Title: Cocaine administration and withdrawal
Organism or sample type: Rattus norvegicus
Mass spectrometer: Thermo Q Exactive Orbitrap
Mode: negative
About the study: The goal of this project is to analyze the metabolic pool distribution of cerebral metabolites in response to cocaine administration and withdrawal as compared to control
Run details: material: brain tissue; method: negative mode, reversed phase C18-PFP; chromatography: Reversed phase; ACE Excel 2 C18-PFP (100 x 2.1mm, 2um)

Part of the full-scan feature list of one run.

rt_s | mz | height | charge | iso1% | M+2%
175 | 667.2 | 6.3e3 | - | - | -
175 | 993.6 | 5.5e3 | - | - | -
175 | 282.2 | 5.5e3 | - | - | -
175 | 537.0 | 3.6e4 | 1 | 55 | 21
175 | 898.1 | 3.2e4 | 1 | 50 | -
175 | 783.2 | 2.9e4 | 1 | 26 | 24
175 | 900.1 | 2.1e4 | - | - | -
175 | 849.0 | 1.4e4 | - | - | -
175 | 897.2 | 9.3e3 | - | - | -
175 | 615.0 | 7.7e3 | 1 | 41 | -
175 | 734.0 | 6.3e3 | - | - | -
175 | 699.2 | 5.7e3 | - | - | -
175 | 269.5 | 5.5e3 | - | - | -
176 | 923.2 | 2.5e4 | - | - | -
176 | 628.2 | 1.5e4 | 1 | 53 | -
176 | 202.1 | 1.2e4 | - | - | -
176 | 272.1 | 1.2e4 | - | - | -
176 | 343.2 | 9.3e3 | - | - | -
176 | 630.3 | 8.3e3 | - | - | -
176 | 733.0 | 6.6e3 | - | - | -
176 | 911.0 | 5.7e3 | 1 | 55 | -
176 | 653.8 | 5.6e3 | - | - | -
176 | 293.2 | 9.7e3 | 1 | 28 | -
176 | 660.8 | 9.0e3 | - | - | -
176 | 731.2 | 6.3e3 | - | - | -
177 | 720.3 | 2.8e4 | - | - | -
177 | 270.1 | 2.1e4 | - | - | -
177 | 889.3 | 1.6e4 | - | - | -
177 | 747.2 | 1.5e4 | 1 | 43 | -
177 | 458.0 | 1.1e4 | - | - | -
177 | 460.1 | 5.6e3 | - | - | -
178 | 382.0 | 2.2e4 | - | - | -
178 | 767.0 | 9.9e3 | 1 | 41 | -
178 | 604.0 | 8.8e3 | - | - | -
178 | 601.8 | 8.3e3 | 1 | 49 | -
178 | 888.2 | 8.2e3 | - | - | -
178 | 384.0 | 8.1e3 | - | - | -
178 | 559.3 | 7.1e3 | - | - | -
178 | 764.8 | 1.5e4 | 1 | 43 | -
179 | 737.9 | 3.2e4 | 1 | 29 | -
179 | 642.4 | 9.1e3 | 1 | 27 | -
179 | 759.2 | 1.0e4 | 1 | 56 | -
180 | 750.4 | 2.6e4 | - | - | -
180 | 775.3 | 1.7e4 | 1 | 55 | -
180 | 271.1 | 1.6e4 | - | - | -
180 | 241.1 | 1.5e4 | - | - | -
180 | 705.0 | 1.2e4 | 1 | 28 | -
180 | 848.8 | 8.8e3 | 1 | 86 | -
180 | 776.1 | 8.5e3 | 1 | 71 | -
180 | 242.2 | 7.7e3 | - | - | -
180 | 848.1 | 5.7e3 | - | - | -
180 | 377.2 | 2.4e4 | 1 | 26 | -
180 | 795.0 | 9.2e3 | - | - | -
180 | 574.1 | 7.0e3 | 1 | 35 | -
180 | 668.6 | 7.0e3 | - | - | -
180 | 870.9 | 5.7e3 | - | - | -
181 | 528.3 | 2.7e4 | 1 | 29 | -
181 | 350.1 | 2.4e4 | 1 | 27 | -
181 | 726.1 | 1.9e4 | 1 | 44 | 19
181 | 397.2 | 1.4e4 | - | - | -
181 | 770.3 | 1.2e4 | 1 | 44 | -
181 | 472.2 | 1.1e4 | - | - | -
181 | 338.2 | 7.5e3 | - | - | -
181 | 837.0 | 6.8e3 | - | - | -
181 | 473.2 | 6.3e3 | 1 | 41 | -
181 | 846.9 | 5.8e3 | - | - | -
181 | 253.2 | 1.3e4 | - | - | -
181 | 471.2 | 1.3e4 | - | - | -
181 | 820.6 | 1.0e4 | 1 | 40 | -
181 | 961.9 | 7.9e3 | - | - | -
181 | 850.8 | 7.2e3 | - | - | -
182 | 465.1 | 1.8e4 | 1 | 22 | 15
182 | 921.2 | 1.0e4 | - | - | -
182 | 972.7 | 6.1e3 | - | - | -
183 | 314.3 | 9.6e3 | 1 | 27 | -
183 | 507.3 | 8.1e3 | - | - | -
183 | 373.0 | 2.5e4 | - | - | -
183 | 241.1 | 1.5e4 | - | - | -
183 | 395.0 | 7.9e3 | 1 | 28 | -
183 | 890.7 | 5.6e3 | - | - | -
184 | 283.1 | 3.2e4 | 1 | 24 | 22
184 | 531.0 | 6.6e3 | - | - | -
184 | 442.2 | 1.2e4 | - | - | -
184 | 471.2 | 1.2e4 | - | - | -
184 | 224.1 | 8.8e3 | - | - | -
184 | 891.3 | 8.5e3 | 1 | 62 | -
185 | 981.0 | 1.1e4 | - | - | -
186 | 494.2 | 6.7e3 | - | - | -
187 | 472.2 | 1.3e4 | 1 | 39 | -
187 | 526.9 | 1.1e4 | - | - | -
187 | 802.9 | 1.0e4 | - | - | -
187 | 794.6 | 9.4e3 | - | - | -
187 | 629.3 | 7.0e3 | - | - | -
187 | 791.1 | 7.0e3 | - | - | -
187 | 312.2 | 6.6e3 | - | - | -
187 | 354.2 | 6.1e3 | - | - | -
187 | 773.8 | 2.9e4 | - | - | -
187 | 754.0 | 2.9e4 | 1 | 58 | -
187 | 998.7 | 2.7e4 | 1 | 63 | -
187 | 755.9 | 1.7e4 | 1 | 31 | 29
187 | 630.6 | 1.2e4 | - | - | -
187 | 803.8 | 1.2e4 | 1 | 39 | -
187 | 470.7 | 1.0e4 | - | - | -
187 | 851.7 | 9.6e3 | 1 | 25 | -
187 | 322.2 | 9.0e3 | - | - | -
187 | 771.0 | 7.0e3 | - | - | -
187 | 385.2 | 6.7e3 | - | - | -
187 | 863.1 | 6.5e3 | - | - | -
187 | 995.9 | 6.4e3 | - | - | -
187 | 791.8 | 6.1e3 | - | - | -
187 | 566.9 | 5.8e3 | 1 | 59 | -
187 | 248.1 | 5.6e3 | - | - | -
187 | 752.0 | 2.6e4 | 1 | 52 | -
187 | 775.8 | 2.3e4 | 1 | 45 | -
187 | 996.8 | 2.1e4 | 1 | 83 | -
187 | 229.2 | 1.8e4 | 1 | 20 | -
187 | 771.7 | 1.1e4 | 1 | 78 | -
187 | 627.9 | 1.1e4 | - | - | -
187 | 750.0 | 1.1e4 | 1 | 61 | -
187 | 789.8 | 8.0e3 | - | - | -
187 | 863.8 | 8.0e3 | - | - | -
187 | 300.2 | 6.9e3 | - | - | -
187 | 607.1 | 6.3e3 | 1 | 55 | -
187 | 448.3 | 6.3e3 | - | - | -
187 | 627.2 | 6.3e3 | - | - | -
187 | 362.1 | 6.0e3 | - | - | -
187 | 340.0 | 6.0e3 | - | - | -
187 | 846.1 | 5.7e3 | - | - | -
188 | 792.7 | 8.1e3 | 1 | 76 | -
188 | 328.0 | 6.8e3 | - | - | -
188 | 525.0 | 6.2e3 | 1 | 55 | -
188 | 326.0 | 9.6e3 | - | - | -
188 | 854.8 | 6.8e3 | - | - | -
188 | 590.6 | 6.1e3 | - | - | -
189 | 959.5 | 6.3e3 | - | - | -
189 | 995.4 | 5.8e3 | - | - | -
191 | 223.2 | 6.2e3 | - | - | -
191 | 431.2 | 8.4e3 | - | - | -
191 | 490.2 | 5.6e3 | - | - | -
192 | 871.1 | 5.5e3 | - | - | -
193 | 158.1 | 7.2e3 | - | - | -
193 | 740.1 | 6.9e3 | - | - | -
193 | 285.2 | 7.6e3 | - | - | -
193 | 974.2 | 6.1e3 | - | - | -
194 | 988.2 | 9.4e3 | - | - | -
194 | 376.1 | 8.0e3 | 1 | 28 | -
194 | 488.2 | 6.6e3 | 1 | 51 | -
194 | 772.5 | 6.2e3 | 1 | 42 | -
195 | 320.0 | 8.9e3 | - | - | -
195 | 302.2 | 5.9e3 | - | - | -
195 | 403.3 | 5.7e3 | 1 | 38 | -
195 | 174.0 | 5.6e3 | - | - | -
196 | 391.3 | 1.1e4 | 1 | 32 | -
196 | 359.2 | 8.2e3 | - | - | -
196 | 695.0 | 5.8e3 | - | - | -
196 | 941.4 | 5.9e3 | - | - | -
197 | 942.6 | 6.6e3 | - | - | -
197 | 801.1 | 2.9e4 | 1 | 40 | -
197 | 844.6 | 9.5e3 | - | - | -
197 | 811.9 | 8.2e3 | - | - | -
198 | 197.0 | 7.9e3 | - | - | -
198 | 322.3 | 6.5e3 | - | - | -
199 | 788.0 | 7.0e3 | - | - | -
199 | 787.2 | 6.8e3 | - | - | -
199 | 958.5 | 6.6e3 | - | - | -
199 | 787.6 | 1.2e4 | - | - | -
199 | 476.3 | 1.1e4 | 1 | 28 | -
199 | 243.1 | 7.7e3 | - | - | -
199 | 780.3 | 6.3e3 | 1 | 48 | -
200 | 780.5 | 7.0e3 | 1 | 44 | -
200 | 344.3 | 5.5e3 | - | - | -
200 | 815.5 | 1.1e4 | 1 | 37 | -
200 | 923.2 | 9.7e3 | - | - | -
200 | 986.5 | 7.2e3 | 1 | 63 | -
201 | 986.9 | 9.0e3 | 1 | 51 | -
201 | 959.1 | 7.0e3 | - | - | -
201 | 304.2 | 1.9e4 | 1 | 25 | 13
201 | 314.2 | 9.7e3 | - | - | -
201 | 405.3 | 7.4e3 | - | - | -
202 | 350.2 | 2.3e4 | 1 | 17 | 11
202 | 867.6 | 1.5e4 | 1 | 78 | -
202 | 493.3 | 6.0e3 | - | - | -
202 | 995.5 | 5.6e3 | - | - | -
202 | 896.0 | 7.5e3 | - | - | -
202 | 552.9 | 5.8e3 | - | - | -
203 | 796.6 | 1.1e4 | 1 | 60 | -
203 | 578.6 | 9.0e3 | - | - | -
203 | 292.2 | 8.3e3 | - | - | -
203 | 213.1 | 7.8e3 | - | - | -
203 | 431.2 | 1.6e4 | 1 | 35 | -
203 | 460.2 | 1.2e4 | 1 | 26 | -
204 | 935.1 | 1.6e4 | 1 | 57 | -
204 | 605.1 | 9.9e3 | 1 | 42 | 16
204 | 322.3 | 8.1e3 | 1 | 34 | -
205 | 488.2 | 7.9e3 | - | - | -
205 | 815.6 | 6.9e3 | - | - | -
205 | 943.4 | 6.3e3 | - | - | -
205 | 932.3 | 1.0e4 | - | - | -
205 | 815.0 | 7.7e3 | - | - | -
205 | 783.3 | 7.3e3 | 1 | 80 | -
205 | 931.7 | 6.3e3 | - | - | -
206 | 281.2 | 1.5e4 | 1 | 20 | -
206 | 787.6 | 8.5e3 | - | - | -
206 | 818.7 | 6.6e3 | 1 | 65 | -
206 | 752.5 | 6.1e3 | - | - | -
206 | 782.8 | 5.7e3 | - | - | -
206 | 201.1 | 5.5e3 | - | - | -
207 | 324.3 | 9.0e3 | 1 | 36 | -
207 | 619.2 | 8.8e3 | - | - | -
207 | 898.7 | 5.9e3 | - | - | -
207 | 866.4 | 3.6e4 | 1 | 43 | -
207 | 773.9 | 2.2e4 | 1 | 36 | -
207 | 897.2 | 1.1e4 | - | - | -
207 | 908.6 | 1.0e4 | 1 | 30 | -
207 | 990.1 | 8.4e3 | 1 | 80 | -
207 | 577.6 | 6.3e3 | - | - | -
207 | 853.7 | 5.8e3 | - | - | -
208 | 906.1 | 2.3e4 | 1 | 30 | -
208 | 993.8 | 1.7e4 | 1 | 79 | -
208 | 978.7 | 1.7e4 | 1 | 36 | -
208 | 634.4 | 1.6e4 | 1 | 38 | -
208 | 381.3 | 1.1e4 | 1 | 29 | -
208 | 947.7 | 9.3e3 | 1 | 88 | -
208 | 989.6 | 7.4e3 | 1 | 91 | -
208 | 809.3 | 6.7e3 | 1 | 80 | 28
208 | 967.8 | 6.1e3 | - | - | -
208 | 129.0 | 6.1e3 | - | - | -
208 | 925.4 | 2.5e4 | 1 | 42 | 14
208 | 982.5 | 6.6e3 | 1 | 91 | -
208 | 943.9 | 5.9e3 | 1 | 54 | -
209 | 824.7 | 2.8e4 | - | - | -
209 | 659.7 | 1.6e4 | 1 | 24 | -
209 | 938.3 | 7.3e3 | 1 | 87 | -
209 | 443.3 | 6.4e3 | - | - | -
209 | 386.3 | 1.4e4 | 1 | 25 | -
209 | 610.8 | 1.1e4 | - | - | -
209 | 792.2 | 1.1e4 | - | - | -
209 | 680.9 | 5.8e3 | - | - | -
209 | 938.9 | 5.7e3 | 1 | 86 | -
210 | 195.1 | 1.1e4 | - | - | -
210 | 759.3 | 9.1e3 | - | - | -
210 | 651.6 | 8.1e3 | - | - | -
210 | 144.1 | 7.5e3 | - | - | -
210 | 328.3 | 6.1e3 | - | - | -
210 | 239.0 | 5.9e3 | 1 | 27 | -
210 | 390.3 | 5.9e3 | - | - | -
210 | 727.4 | 1.1e4 | - | - | -
210 | 801.7 | 6.4e3 | 1 | 66 | -
211 | 798.7 | 8.7e3 | - | - | -
211 | 777.9 | 7.9e3 | - | - | -
211 | 375.0 | 1.6e4 | - | - | -
212 | 708.5 | 1.8e4 | 1 | 24 | -
212 | 679.5 | 9.8e3 | 1 | 15 | -
212 | 654.4 | 7.2e3 | - | - | -
212 | 849.6 | 2.3e4 | - | - | -
212 | 872.9 | 1.2e4 | - | - | -
212 | 619.8 | 9.2e3 | - | - | -
213 | 900.6 | 1.2e4 | 1 | 32 | -
213 | 377.2 | 8.8e3 | - | - | -
213 | 360.1 | 8.7e3 | 1 | 25 | -
213 | 922.0 | 6.7e3 | 1 | 89 | -
214 | 719.0 | 7.6e3 | - | - | -
214 | 375.1 | 1.3e4 | 1 | 32 | -
214 | 770.0 | 1.0e4 | - | - | -
215 | 997.7 | 2.4e4 | - | - | -
215 | 598.3 | 2.1e4 | 1 | 30 | -
215 | 902.9 | 7.5e3 | - | - | -
215 | 756.4 | 6.0e3 | - | - | -
215 | 997.1 | 8.3e3 | - | - | -
215 | 892.6 | 6.9e3 | 1 | 40 | -
216 | 798.8 | 3.3e4 | 1 | 7 | -
216 | 487.3 | 1.9e4 | 1 | 36 | -
216 | 527.2 | 1.6e4 | 1 | 38 | -
216 | 473.4 | 1.0e4 | 1 | 25 | -
216 | 526.5 | 6.0e3 | - | - | -
216 | 527.0 | 1.8e4 | 1 | 34 | -
216 | 473.3 | 8.5e3 | 1 | 31 | -
216 | 489.4 | 7.5e3 | 1 | 40 | -
217 | 457.3 | 8.8e3 | 1 | 42 | 22
217 | 885.7 | 7.0e3 | 1 | 58 | -
218 | 865.0 | 2.0e4 | 1 | 44 | 21
218 | 816.5 | 9.3e3 | - | - | -
218 | 629.0 | 7.4e3 | - | - | -
218 | 777.4 | 7.3e3 | 1 | 31 | -
218 | 794.7 | 7.0e3 | - | - | -
219 | 428.3 | 8.4e3 | - | - | -
219 | 796.0 | 7.1e3 | - | - | -
219 | 899.8 | 6.4e3 | - | - | -
219 | 805.9 | 6.2e3 | 1 | 76 | -
219 | 243.2 | 1.2e4 | - | - | -
219 | 676.7 | 5.9e3 | - | - | -
220 | 410.3 | 3.1e4 | 1 | 37 | 6
220 | 662.6 | 6.7e3 | - | - | -
220 | 279.2 | 6.5e3 | - | - | -
220 | 271.1 | 5.9e3 | - | - | -
220 | 915.8 | 3.6e4 | 1 | 35 | 9
220 | 926.7 | 1.1e4 | - | - | -
220 | 828.4 | 1.1e4 | - | - | -
220 | 984.4 | 6.9e3 | - | - | -
220 | 336.3 | 6.1e3 | - | - | -
221 | 857.1 | 1.5e4 | - | - | -
221 | 903.5 | 1.2e4 | 1 | 56 | -
221 | 898.7 | 1.1e4 | - | - | -
221 | 945.2 | 8.3e3 | - | - | -
221 | 587.3 | 7.2e3 | - | - | -
221 | 143.1 | 1.7e4 | - | - | -
221 | 927.2 | 7.4e3 | - | - | -
222 | 405.2 | 1.9e4 | 1 | 36 | -
222 | 944.7 | 1.6e4 | 1 | 71 | -
222 | 939.8 | 8.3e3 | - | - | -
222 | 934.1 | 3.2e4 | 1 | 21 | -
222 | 325.2 | 7.4e3 | - | - | -
222 | 944.3 | 6.6e3 | - | - | -
222 | 955.9 | 6.3e3 | - | - | -
223 | 345.3 | 5.5e3 | - | - | -
223 | 694.5 | 2.8e4 | 1 | 30 | -
223 | 926.2 | 2.3e4 | - | - | -
223 | 969.3 | 1.8e4 | - | - | -
223 | 993.9 | 1.2e4 | - | - | -
223 | 853.2 | 7.4e3 | - | - | -
223 | 358.2 | 5.8e3 | - | - | -
223 | 682.1 | 5.6e3 | - | - | -
224 | 777.5 | 3.6e4 | 1 | 11 | -
224 | 745.2 | 2.2e4 | 1 | 37 | -
224 | 881.7 | 1.5e4 | - | - | -
224 | 997.4 | 2.5e4 | - | - | -
224 | 621.9 | 2.2e4 | - | - | -
224 | 879.2 | 8.9e3 | 1 | 69 | -
225 | 283.2 | 7.7e3 | - | - | -
225 | 241.1 | 2.4e4 | 1 | 18 | -
225 | 806.0 | 2.2e4 | 1 | 23 | -
225 | 905.0 | 1.0e4 | - | - | -
226 | 905.5 | 6.4e3 | 1 | 43 | -
226 | 947.7 | 9.8e3 | 1 | 40 | -
227 | 802.3 | 1.4e4 | 1 | 35 | -
227 | 601.0 | 7.7e3 | 1 | 13 | -
227 | 641.9 | 6.8e3 | 1 | 37 | -
227 | 830.8 | 1.5e4 | - | - | -
227 | 973.5 | 1.3e4 | 1 | 78 | -
228 | 831.3 | 1.6e4 | - | - | -
228 | 984.6 | 1.3e4 | 1 | 43 | -
228 | 974.0 | 3.1e4 | 1 | 33 | -
228 | 969.2 | 1.5e4 | - | - | -
228 | 969.9 | 1.2e4 | - | - | -
228 | 985.2 | 8.3e3 | - | - | -
228 | 820.6 | 8.0e3 | - | - | -
228 | 764.6 | 7.6e3 | - | - | -
229 | 820.0 | 2.4e4 | - | - | -
230 | 491.4 | 7.1e3 | - | - | -
230 | 281.2 | 1.5e4 | 1 | 20 | -
230 | 610.4 | 8.8e3 | 1 | 35 | 13
230 | 936.4 | 6.0e3 | - | - | -
230 | 439.3 | 5.8e3 | - | - | -
231 | 887.9 | 3.3e4 | 1 | 17 | -
231 | 532.4 | 2.0e4 | - | - | -
231 | 698.2 | 1.0e4 | - | - | -
231 | 601.3 | 1.3e4 | 1 | 27 | -
231 | 494.3 | 6.8e3 | - | - | -
231 | 249.1 | 6.7e3 | - | - | -
231 | 300.3 | 5.7e3 | - | - | -
232 | 987.8 | 3.0e4 | 1 | 30 | -
232 | 364.2 | 2.6e4 | 1 | 17 | -
232 | 998.8 | 1.3e4 | 1 | 85 | -
232 | 808.6 | 8.8e3 | - | - | -
232 | 570.3 | 8.0e3 | - | - | -
232 | 708.3 | 6.3e3 | - | - | -
232 | 599.3 | 6.3e3 | - | - | -
232 | 940.8 | 5.9e3 | - | - | -
233 | 762.5 | 3.2e4 | 1 | 16 | -
233 | 346.2 | 1.2e4 | - | - | -
233 | 749.0 | 1.1e4 | - | - | -
233 | 763.3 | 7.9e3 | - | - | -
233 | 598.9 | 7.7e3 | - | - | -
233 | 477.4 | 2.9e4 | 1 | 33 | -
233 | 650.4 | 1.8e4 | 1 | 32 | -
234 | 813.3 | 1.4e4 | 1 | 23 | -
234 | 430.4 | 8.8e3 | 1 | 30 | -
234 | 795.3 | 6.3e3 | - | - | -
235 | 931.0 | 7.1e3 | 1 | 39 | -
235 | 885.1 | 9.2e3 | - | - | -
235 | 250.5 | 6.6e3 | - | - | -
235 | 150.0 | 6.4e3 | - | - | -
235 | 350.3 | 5.6e3 | - | - | -
236 | 614.8 | 8.2e3 | - | - | -
236 | 483.3 | 6.1e3 | 1 | 29 | -
236 | 373.3 | 6.1e3 | 1 | 41 | -
236 | 692.5 | 5.7e3 | 1 | 47 | -
236 | 309.2 | 5.6e3 | - | - | -
236 | 647.9 | 3.7e4 | - | - | -
236 | 852.7 | 1.4e4 | 1 | 52 | -
236 | 781.7 | 1.2e4 | 1 | 33 | -
236 | 586.1 | 1.2e4 | - | - | -
236 | 897.4 | 8.7e3 | - | - | -
236 | 436.3 | 7.5e3 | - | - | -
236 | 961.4 | 7.2e3 | - | - | -
237 | 639.4 | 1.3e4 | 1 | 18 | -
237 | 809.6 | 7.0e3 | - | - | -
237 | 544.0 | 2.2e4 | 1 | 13 | -
237 | 637.1 | 1.4e4 | - | - | -
238 | 849.3 | 1.2e4 | - | - | -
